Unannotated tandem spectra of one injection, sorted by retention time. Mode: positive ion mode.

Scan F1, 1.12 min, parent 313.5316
| m/e | height |
| --- | --- |
| 296.2770 | 100 |
| 239.1282 | 48 |
| 109.1030 | 40 |
| 172.1631 | 37 |
| 295.0527 | 34 |
| 221.0218 | 33 |
| 296.7321 | 32 |
| 277.3032 | 26 |
| 255.2351 | 24 |
| 297.9594 | 22 |
| 218.9280 | 22 |
| 157.0990 | 21 |
| 293.2752 | 21 |
| 103.0664 | 21 |
| 258.2424 | 21 |
| 177.9594 | 19 |
| 111.1318 | 19 |
| 268.2719 | 18 |

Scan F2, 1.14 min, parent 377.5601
| m/e | height |
| --- | --- |
| 251.1610 | 100 |
| 157.0684 | 27 |
| 252.1916 | 23 |
| 253.1217 | 21 |
| 159.0265 | 18 |
| 172.0709 | 16 |
| 197.0421 | 14 |
| 209.8656 | 13 |
| 277.1385 | 12 |
| 357.8676 | 11 |
| 307.1539 | 10 |
| 334.9869 | 10 |
| 196.8386 | 10 |
| 362.1797 | 10 |
| 171.1825 | 10 |
| 356.1159 | 9 |
| 364.7722 | 9 |
| 368.8344 | 9 |

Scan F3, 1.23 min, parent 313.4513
| m/e | height |
| --- | --- |
| 296.3344 | 100 |
| 239.2138 | 54 |
| 187.0853 | 46 |
| 277.0227 | 45 |
| 267.1252 | 44 |
| 297.1570 | 35 |
| 197.1780 | 29 |
| 185.0411 | 19 |
| 164.9281 | 19 |
| 277.2475 | 19 |
| 109.1315 | 19 |
| 123.1157 | 19 |
| 298.0242 | 18 |
| 137.0744 | 17 |
| 226.0535 | 16 |
| 252.1159 | 15 |
| 159.1192 | 13 |
| 217.1779 | 11 |

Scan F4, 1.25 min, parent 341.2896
| m/e | height |
| --- | --- |
| 265.2189 | 100 |
| 325.1068 | 75 |
| 322.9019 | 61 |
| 326.0087 | 56 |
| 249.2095 | 55 |
| 313.0529 | 51 |
| 281.1277 | 44 |
| 180.0635 | 41 |
| 123.1468 | 37 |
| 324.0499 | 34 |
| 297.2169 | 33 |
| 108.0215 | 32 |
| 304.9594 | 31 |
| 109.1100 | 29 |
| 306.9753 | 26 |
| 179.1390 | 26 |
| 111.1442 | 24 |
| 316.7404 | 24 |

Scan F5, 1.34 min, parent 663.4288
| m/e | height |
| --- | --- |
| 551.2662 | 100 |
| 607.3123 | 86 |
| 552.2292 | 32 |
| 496.1694 | 26 |
| 608.3260 | 24 |
| 549.1880 | 20 |
| 336.1888 | 14 |
| 495.3134 | 10 |
| 495.1542 | 9 |
| 609.0107 | 9 |
| 601.0850 | 7 |
| 638.9600 | 6 |
| 442.1523 | 6 |
| 331.0531 | 5 |
| 550.1577 | 5 |
| 590.1807 | 5 |
| 553.8031 | 5 |
| 647.3559 | 5 |

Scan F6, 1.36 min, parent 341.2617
| m/e | height |
| --- | --- |
| 324.8895 | 100 |
| 323.0763 | 79 |
| 322.0598 | 77 |
| 229.0286 | 70 |
| 247.1783 | 58 |
| 265.1202 | 56 |
| 283.1083 | 51 |
| 252.0911 | 49 |
| 152.9323 | 49 |
| 282.2126 | 46 |
| 324.1490 | 41 |
| 296.2436 | 40 |
| 288.2093 | 39 |
| 285.3277 | 38 |
| 211.1182 | 36 |
| 149.1782 | 34 |
| 279.0837 | 32 |
| 295.8654 | 32 |

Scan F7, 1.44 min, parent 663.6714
| m/e | height |
| --- | --- |
| 551.3138 | 100 |
| 607.2554 | 65 |
| 552.2160 | 39 |
| 495.2005 | 31 |
| 496.1863 | 30 |
| 608.2876 | 24 |
| 550.2286 | 19 |
| 549.2462 | 14 |
| 553.2139 | 11 |
| 449.2512 | 9 |
| 509.9281 | 9 |
| 606.8170 | 8 |
| 529.1783 | 7 |
| 618.9012 | 5 |
| 511.1157 | 5 |
| 590.9708 | 5 |
| 543.8987 | 5 |
| 410.9906 | 4 |

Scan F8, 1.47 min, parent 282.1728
| m/e | height |
| --- | --- |
| 265.1705 | 100 |
| 247.2202 | 88 |
| 179.9735 | 57 |
| 245.2061 | 49 |
| 263.1890 | 47 |
| 191.1054 | 41 |
| 264.0531 | 22 |
| 142.1155 | 20 |
| 182.9618 | 18 |
| 264.2432 | 16 |
| 123.1157 | 15 |
| 149.0879 | 15 |
| 224.2095 | 15 |
| 215.8973 | 14 |
| 177.9726 | 14 |
| 246.7328 | 13 |
| 250.0843 | 12 |
| 212.0223 | 11 |

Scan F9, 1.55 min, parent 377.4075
| m/e | height |
| --- | --- |
| 251.0945 | 100 |
| 197.1073 | 36 |
| 159.0670 | 34 |
| 157.0768 | 23 |
| 171.0331 | 22 |
| 155.0659 | 16 |
| 250.0243 | 16 |
| 183.0709 | 14 |
| 253.0553 | 13 |
| 254.2044 | 11 |
| 361.3101 | 11 |
| 375.1479 | 9 |
| 161.0973 | 9 |
| 172.0217 | 9 |
| 221.0844 | 9 |
| 147.0529 | 9 |
| 337.2092 | 9 |
| 167.0856 | 8 |

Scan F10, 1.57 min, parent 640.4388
| m/e | height |
| --- | --- |
| 196.1629 | 100 |
| 214.0523 | 38 |
| 427.2256 | 36 |
| 558.8208 | 33 |
| 630.0317 | 29 |
| 621.8972 | 23 |
| 619.2408 | 23 |
| 628.1467 | 18 |
| 567.0222 | 17 |
| 526.8674 | 17 |
| 510.0487 | 16 |
| 323.8655 | 15 |
| 583.0877 | 15 |
| 577.6155 | 15 |
| 598.5516 | 14 |
| 622.7765 | 14 |
| 542.0220 | 13 |
| 310.0875 | 12 |

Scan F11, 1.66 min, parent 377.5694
| m/e | height |
| --- | --- |
| 251.1568 | 100 |
| 197.0264 | 33 |
| 171.0510 | 30 |
| 157.1084 | 26 |
| 159.0751 | 26 |
| 362.2501 | 18 |
| 241.0769 | 16 |
| 183.1255 | 16 |
| 195.1756 | 14 |
| 211.1929 | 13 |
| 209.0787 | 11 |
| 359.0905 | 11 |
| 119.0530 | 11 |
| 237.2967 | 10 |
| 305.2094 | 10 |
| 172.1987 | 10 |
| 309.1532 | 9 |
| 125.0566 | 8 |

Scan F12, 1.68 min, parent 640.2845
| m/e | height |
| --- | --- |
| 196.1203 | 100 |
| 620.7362 | 64 |
| 214.0954 | 58 |
| 527.2921 | 53 |
| 603.9966 | 47 |
| 630.3344 | 45 |
| 612.3797 | 45 |
| 339.2410 | 37 |
| 541.9628 | 36 |
| 613.2426 | 34 |
| 611.9618 | 33 |
| 621.5117 | 31 |
| 427.2066 | 30 |
| 445.1158 | 27 |
| 516.9592 | 26 |
| 615.2118 | 23 |
| 197.0248 | 21 |
| 419.1156 | 21 |

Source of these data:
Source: Fungi
Acquired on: amaZon X
Preparation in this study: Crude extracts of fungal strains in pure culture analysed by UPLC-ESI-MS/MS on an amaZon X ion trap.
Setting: root endosphere isolate
Material: crude extract of pure fungal culture
Method: UPLC-ESI-MS/MS, amaZon X
Study: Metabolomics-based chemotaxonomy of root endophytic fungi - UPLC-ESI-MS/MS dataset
